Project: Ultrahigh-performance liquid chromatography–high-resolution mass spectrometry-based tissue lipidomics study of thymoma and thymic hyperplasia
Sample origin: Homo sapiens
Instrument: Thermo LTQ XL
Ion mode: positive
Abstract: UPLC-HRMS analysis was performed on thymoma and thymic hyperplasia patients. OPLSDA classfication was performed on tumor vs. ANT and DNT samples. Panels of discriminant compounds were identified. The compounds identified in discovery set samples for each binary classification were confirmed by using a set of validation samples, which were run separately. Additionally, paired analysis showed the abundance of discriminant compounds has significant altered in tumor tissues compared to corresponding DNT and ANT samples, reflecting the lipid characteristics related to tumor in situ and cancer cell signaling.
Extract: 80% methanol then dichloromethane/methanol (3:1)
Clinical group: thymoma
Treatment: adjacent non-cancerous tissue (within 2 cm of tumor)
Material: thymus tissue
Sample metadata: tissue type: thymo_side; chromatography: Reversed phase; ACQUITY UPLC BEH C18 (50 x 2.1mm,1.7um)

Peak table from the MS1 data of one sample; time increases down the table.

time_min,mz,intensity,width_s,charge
1.26,196.883,3.2e3,13,-
1.28,694.463,3.1e4,7,1
1.28,458.304,2.5e4,13,1
1.28,918.742,1.5e4,8,1
1.28,928.771,1.4e4,6,1
1.28,564.571,1.4e4,5,1
1.28,813.496,1.3e4,7,1
1.28,863.792,1.2e4,6,2
1.28,444.361,1.2e4,10,-
1.28,1031.774,8.4e3,6,-
1.28,472.355,8.3e3,15,-
1.28,785.500,7.9e3,7,-
1.28,1052.763,7.6e3,8,1
1.28,428.408,6.6e3,7,-
1.28,637.472,6.5e3,7,-
1.28,173.132,5.8e3,9,-
1.28,582.523,5.0e3,6,2
1.28,965.946,4.3e3,12,-
1.28,513.385,4.3e3,7,-
1.28,265.252,3.7e3,6,-
1.28,338.340,3.2e3,18,-
1.29,650.436,3.0e4,7,1
1.29,963.788,1.5e4,7,-
1.29,723.660,1.5e4,4,2
1.29,715.487,1.3e4,6,1
1.29,674.435,1.1e4,8,1
1.29,648.421,9.0e3,9,-
1.29,101.978,8.1e3,4,-
1.29,723.157,8.0e3,6,-
1.29,794.746,7.5e3,10,-
1.29,380.315,6.9e3,5,-
1.29,122.080,6.5e3,7,-
1.29,236.167,5.8e3,12,-
1.29,1008.738,5.7e3,6,-
1.29,388.261,5.6e3,4,-
1.29,398.246,5.4e3,13,-
1.29,704.496,5.2e3,12,-
1.29,664.416,5.0e3,26,-
1.29,732.477,5.0e3,12,-
1.29,618.207,4.3e3,12,-
1.29,925.582,4.3e3,8,-
1.29,248.237,4.2e3,10,-
1.29,814.556,3.9e3,10,-
1.29,315.414,3.5e3,11,-
1.29,198.695,3.4e3,9,-
1.31,682.517,4.1e4,7,1
1.31,105.042,3.2e4,9,-
1.31,804.535,1.8e4,12,1
1.31,320.234,1.6e4,7,-
1.31,580.358,1.4e4,9,1
1.31,198.688,9.4e3,8,-
1.31,273.493,9.3e3,12,-
1.31,652.416,8.3e3,8,-
1.31,890.572,7.5e3,28,1
1.31,770.491,7.4e3,6,1
1.31,964.711,7.1e3,5,-
1.31,429.311,6.7e3,12,-
1.31,913.751,6.3e3,6,-
1.31,1050.738,5.6e3,4,-
1.31,619.610,5.4e3,12,-
1.31,624.384,5.1e3,31,-
1.31,247.231,4.9e3,5,-
1.31,908.582,4.3e3,30,-
1.31,551.388,3.9e3,12,-
1.33,408.307,4.5e4,6,1
1.33,1198.022,4.5e4,6,1
1.33,688.452,3.2e4,7,1
1.33,353.265,2.9e4,4,-
1.33,966.787,2.3e4,5,1
1.33,686.570,1.8e4,7,1
1.33,634.535,1.8e4,5,-
1.33,386.325,1.5e4,10,-
1.33,282.267,1.3e4,9,-
1.33,340.392,1.3e4,7,-
1.33,830.550,1.2e4,18,1
1.33,696.505,9.3e3,7,-
1.33,920.683,7.5e3,7,1
1.33,636.512,6.4e3,5,-
1.33,398.361,6.0e3,7,-
1.33,589.564,6.0e3,9,1
1.33,198.691,5.8e3,12,-
1.33,812.542,5.5e3,7,1
1.33,846.511,4.7e3,10,-
1.33,685.574,4.7e3,5,-
1.33,798.487,4.5e3,6,-
1.33,1012.793,4.4e3,4,-
1.33,896.510,3.7e3,11,-
1.33,766.520,3.4e3,8,2
1.34,691.526,4.1e4,5,1
1.34,916.751,2.2e4,5,1
1.34,685.516,2.2e4,5,1
1.34,401.246,1.5e4,9,1
1.34,664.451,1.4e4,9,1
1.34,707.499,1.3e4,6,1
1.34,828.535,1.2e4,16,1
1.34,461.303,1.1e4,9,-
1.34,437.191,9.1e3,10,-
1.34,690.529,8.7e3,5,-
1.34,415.235,8.3e3,9,-
1.34,344.260,7.6e3,7,-
1.34,245.194,7.0e3,10,-
1.34,364.340,6.4e3,10,-
1.34,406.327,5.6e3,11,-
1.34,1000.558,5.6e3,16,-
1.34,882.532,5.4e3,7,-
1.34,626.409,5.3e3,7,-
1.34,606.374,5.3e3,9,-
1.34,1051.764,5.1e3,4,-
1.34,968.566,5.0e3,8,1
1.34,612.553,4.6e3,5,-
1.34,424.281,4.4e3,10,-
1.34,469.359,4.3e3,6,-
1.34,348.286,4.2e3,5,-
1.34,854.551,3.8e3,24,-
1.34,218.211,3.7e3,29,-
1.34,989.772,3.7e3,4,-
1.34,766.469,3.1e3,6,-
1.34,116.081,3.1e3,10,-
1.36,294.278,3.0e4,9,1
1.36,348.309,1.6e4,7,-
1.36,296.294,1.5e4,8,-
1.36,534.353,8.7e3,9,-
1.36,865.524,6.3e3,30,-
1.36,938.557,4.4e3,20,-
1.36,331.283,4.3e3,6,-
1.36,635.479,3.8e3,4,-
1.36,842.529,3.3e3,12,-
1.36,744.508,3.1e3,9,-
1.37,846.545,2.1e4,25,1
1.37,608.390,1.6e4,7,-
1.37,565.401,1.1e4,7,1
1.37,308.294,1.0e4,10,-
1.37,876.657,9.7e3,6,1
1.37,428.327,9.7e3,6,-
1.37,872.562,6.3e3,25,1
1.37,632.389,4.6e3,9,-
1.37,592.750,4.0e3,5,-
1.37,722.494,3.6e3,7,-
1.37,879.607,3.5e3,5,2
1.37,826.533,3.5e3,21,-
1.37,745.511,3.2e3,5,-
1.39,546.434,1.1e4,6,-
1.39,228.149,5.3e3,28,-
1.39,714.601,4.6e3,7,-
1.39,385.349,4.1e3,9,-
1.39,343.331,3.9e3,9,-
1.39,610.460,3.7e3,4,-
1.41,832.633,1.1e4,6,1
1.41,835.582,6.1e3,6,2
1.41,320.315,5.5e3,5,-
1.41,690.467,4.7e3,9,1
1.41,857.593,4.2e3,4,2
1.42,646.405,8.2e3,9,1
1.42,316.308,6.2e3,7,-
1.42,920.543,5.4e3,17,1
1.42,144.137,4.0e3,11,-
1.42,425.303,3.8e3,6,-
1.42,578.075,3.1e3,3,-
1.44,813.569,7.9e3,7,2
1.44,548.392,4.2e3,8,3
1.44,204.122,3.4e3,12,-
1.46,460.268,6.6e4,15,1
1.46,788.606,1.1e4,7,1
1.46,563.066,3.1e3,6,3
1.46,430.406,3.1e3,24,-
1.48,558.435,4.9e4,6,1
1.48,678.468,3.2e4,10,1
1.48,656.224,3.1e4,6,1
1.48,533.716,3.5e3,8,3
1.50,436.341,4.0e4,22,-
1.50,426.465,3.3e4,7,1
1.50,130.158,3.2e4,25,-
1.50,744.580,1.2e4,5,1
1.50,769.544,1.2e4,8,2
1.50,791.557,1.1e4,8,2
1.50,262.252,1.1e4,5,-
1.50,510.389,8.8e3,7,-
1.50,888.556,5.6e3,35,-
1.50,519.040,4.2e3,5,3
1.50,391.403,3.8e3,7,-
1.53,121.122,5.9e4,78,-
1.53,747.531,1.8e4,7,2
1.53,466.327,1.1e4,8,1
1.53,852.592,7.5e3,13,1
1.53,412.376,3.6e3,5,-
1.53,704.484,3.2e3,13,-
1.55,906.566,2.0e4,25,1
1.55,836.598,1.5e4,9,1
1.55,700.554,1.1e4,8,1
1.55,876.593,7.0e3,18,1
1.55,150.112,4.8e3,7,-
1.57,636.420,4.5e3,15,-
1.57,868.588,3.3e3,13,-
1.59,725.518,2.1e4,8,2
1.59,656.528,1.2e4,8,1
1.59,196.154,3.4e3,15,-
1.60,703.505,3.4e4,7,2
1.60,438.392,6.3e3,6,1
1.60,684.200,5.1e3,126,-
1.60,893.591,3.2e3,21,-
1.62,186.043,5.4e4,83,-
1.62,125.986,1.8e4,77,-
1.62,172.133,1.0e4,102,-
1.62,184.180,7.6e3,21,-
1.62,857.570,3.3e3,13,-
1.62,728.483,3.2e3,8,-
1.64,145.169,6.1e4,46,-
1.64,681.492,3.9e4,8,2
1.64,240.180,5.9e3,21,-
1.66,113.107,6.4e4,46,-
1.66,806.551,1.4e4,22,1
1.66,429.403,1.3e4,24,-
1.66,612.502,1.0e4,7,1
1.66,892.587,4.5e3,26,-
1.66,378.999,3.5e3,21,-
1.66,231.970,3.3e3,27,-
1.68,659.479,4.2e4,7,2
1.68,324.216,1.7e4,17,1
1.68,864.520,9.6e3,34,-
1.68,834.582,7.1e3,18,1
1.68,328.320,4.1e3,8,-
1.68,341.315,3.5e3,22,-
1.70,384.934,6.1e3,17,-
1.70,171.991,4.7e3,36,-
1.70,294.981,3.7e3,20,-
1.72,167.012,5.8e4,103,1
1.72,486.392,4.5e4,6,1
1.72,637.466,4.1e4,8,2
1.72,568.476,7.4e3,8,1
1.72,221.060,5.5e3,20,-
1.72,594.410,5.1e3,7,-
1.72,259.965,4.6e3,14,-
1.72,133.105,3.4e3,34,-
1.73,470.361,3.2e4,7,1
1.73,500.465,1.0e4,8,1
1.75,790.557,3.4e4,11,1
1.75,615.453,3.2e4,8,2
1.75,441.335,2.3e4,7,1
1.75,425.304,2.2e4,8,1
1.75,850.577,1.7e4,20,1
1.75,423.324,1.4e4,7,1
1.75,565.564,1.4e4,7,1
1.75,355.331,7.5e3,8,-
1.75,458.361,6.0e3,8,-
1.75,387.267,4.7e3,7,-
1.75,450.376,4.5e3,9,-
1.77,447.324,1.3e4,7,1
1.77,540.423,7.6e3,13,1
1.77,461.189,4.9e3,7,-
1.77,463.316,3.1e3,4,-
1.79,122.096,8.0e3,94,-
1.79,512.392,6.2e3,10,-
1.79,205.074,5.7e3,28,-
1.79,524.449,5.5e3,8,1
1.79,460.319,5.4e3,10,1
1.79,329.352,5.3e3,9,-
1.81,301.321,3.3e4,7,1
1.81,591.580,1.1e4,9,1
1.81,788.540,9.0e3,31,-
1.81,401.340,8.4e3,7,-
1.81,306.276,4.4e3,7,-
1.81,615.577,3.5e3,5,-
1.83,332.291,2.0e4,7,1
1.83,536.368,8.1e3,8,1
1.83,816.572,7.4e3,17,1
1.83,196.803,6.6e3,7,-
1.83,1168.846,6.4e3,9,1
1.83,368.246,4.1e3,8,-
1.84,355.367,3.4e4,12,1
1.84,486.334,8.8e3,10,1
1.84,394.261,7.7e3,8,-
1.84,641.592,6.7e3,5,-
1.84,276.268,5.0e3,9,-
1.84,560.255,3.7e3,9,-
1.84,1182.062,3.4e3,5,-
1.84,500.387,3.1e3,12,-
1.86,473.339,8.1e3,9,1
1.86,1124.819,7.1e3,9,1
1.86,832.530,6.6e3,30,-
1.86,556.169,6.1e3,9,1
1.86,413.282,4.8e3,9,-
1.86,480.423,4.5e3,8,-
1.86,487.204,3.9e3,9,-
1.88,571.427,2.9e4,8,2
1.88,196.800,6.4e3,22,-
1.88,198.694,3.9e3,10,-
1.88,472.392,3.5e3,11,-
1.90,522.202,1.8e4,7,1
1.90,550.233,3.3e3,6,-
1.94,549.414,3.0e4,7,2
1.94,1080.795,9.0e3,8,1
1.95,484.397,4.5e3,8,-
1.95,436.397,3.1e3,8,-
1.97,527.401,2.4e4,8,2
1.97,367.334,8.9e3,8,1
1.99,1036.767,1.1e4,9,1
1.99,416.371,1.1e4,6,-
1.99,536.368,8.7e3,9,-
1.99,856.566,7.8e3,34,-
1.99,738.579,4.9e3,8,-
1.99,336.325,4.9e3,9,-
1.99,482.454,4.0e3,6,-
2.01,371.314,5.2e3,12,-
2.01,444.270,3.1e3,10,-
2.03,747.589,1.5e4,6,1
2.03,563.256,1.3e4,10,1
2.03,475.282,7.8e3,11,1
2.03,814.555,7.7e3,13,1
2.03,381.296,5.4e3,6,-
2.03,388.341,5.3e3,10,-
2.03,801.573,4.8e3,8,1
2.03,341.304,3.2e3,6,-
2.05,741.581,6.5e4,7,1
2.05,429.278,6.2e4,9,1
2.05,742.635,4.8e4,9,1
2.05,489.335,3.6e4,9,1
2.05,376.341,2.5e4,9,1
2.05,992.741,1.4e4,8,1
2.05,832.566,1.1e4,25,1
2.05,763.561,8.3e3,8,1
2.05,857.548,4.9e3,7,1
2.05,359.314,4.3e3,8,-
2.05,746.592,4.0e3,4,-
2.05,809.566,3.8e3,6,1
2.05,236.167,3.7e3,10,-
2.06,123.055,4.2e4,69,-
2.06,769.668,1.8e4,10,-
2.06,505.388,1.5e4,10,2
2.06,443.266,1.3e4,10,-
2.06,874.577,1.3e4,64,-
2.06,605.303,4.7e3,9,-
2.06,788.675,4.1e3,9,1
2.06,789.545,3.9e3,30,-
2.06,198.690,3.8e3,28,-
2.06,430.368,3.2e3,9,-
2.08,504.404,6.9e3,13,1
2.08,497.264,5.1e3,13,-
2.08,184.073,4.6e3,68,-
2.08,857.569,4.1e3,32,-
2.10,948.716,1.7e4,9,1
2.10,632.453,8.7e3,10,1
2.12,460.267,1.7e4,61,-
2.12,479.371,3.1e3,7,-
2.14,483.374,1.3e4,8,2
2.14,524.429,4.9e3,8,-
2.14,506.418,3.5e3,7,-
2.16,113.107,6.2e4,5,-
2.16,355.330,5.8e3,8,-
2.18,195.122,1.6e4,60,-
2.18,518.171,3.3e3,8,-
2.20,904.690,1.9e4,9,1
2.20,875.580,6.5e3,71,-
2.20,478.175,5.5e3,9,1
2.20,461.361,5.4e3,7,2
2.24,157.133,6.6e3,21,-
2.25,145.169,5.9e4,15,-
2.27,860.664,2.5e4,7,1
2.29,521.115,5.5e3,8,-
2.29,622.441,3.2e3,8,1
2.31,858.582,5.2e3,65,-
2.33,566.174,2.9e4,8,1
2.33,962.668,2.7e4,10,1
2.33,934.636,1.4e4,9,1
2.33,290.283,7.0e3,7,-
2.33,431.176,3.5e3,8,-
2.35,816.637,2.1e4,9,1
2.37,130.086,1.8e4,320,-
2.41,123.055,4.1e4,64,-
2.41,504.357,3.8e3,8,-
2.41,198.692,3.3e3,14,-
2.43,534.368,5.1e3,9,1
2.43,144.981,3.7e3,24,-
2.45,772.612,2.0e4,8,1
2.45,550.142,6.2e3,8,1
2.45,814.519,4.2e3,32,-
2.47,145.169,6.2e4,8,-
2.47,115.122,5.7e4,67,-
2.47,702.211,3.3e4,8,1
2.47,119.089,3.9e3,27,-
2.47,198.690,3.4e3,8,-
2.49,730.242,1.6e4,9,1
2.51,113.070,5.8e3,126,-
2.51,662.584,4.7e3,9,1
2.54,111.091,5.0e4,100,-
2.54,728.585,1.9e4,9,1
2.54,144.101,1.4e4,179,-
2.54,325.219,3.7e3,28,-
2.58,150.112,6.6e3,35,-
2.58,125.070,5.0e3,154,-
2.60,850.577,4.5e3,16,1
2.60,156.149,4.0e3,23,-
2.64,113.107,6.8e4,9,-
2.64,684.559,2.3e4,8,1
2.64,668.565,4.9e3,9,1
2.64,198.687,3.3e3,14,-
2.66,325.179,9.5e3,7,-
2.66,194.117,5.1e3,140,-
2.66,420.358,4.7e3,9,-
2.68,410.316,1.9e4,8,1
2.70,528.496,9.8e3,16,1
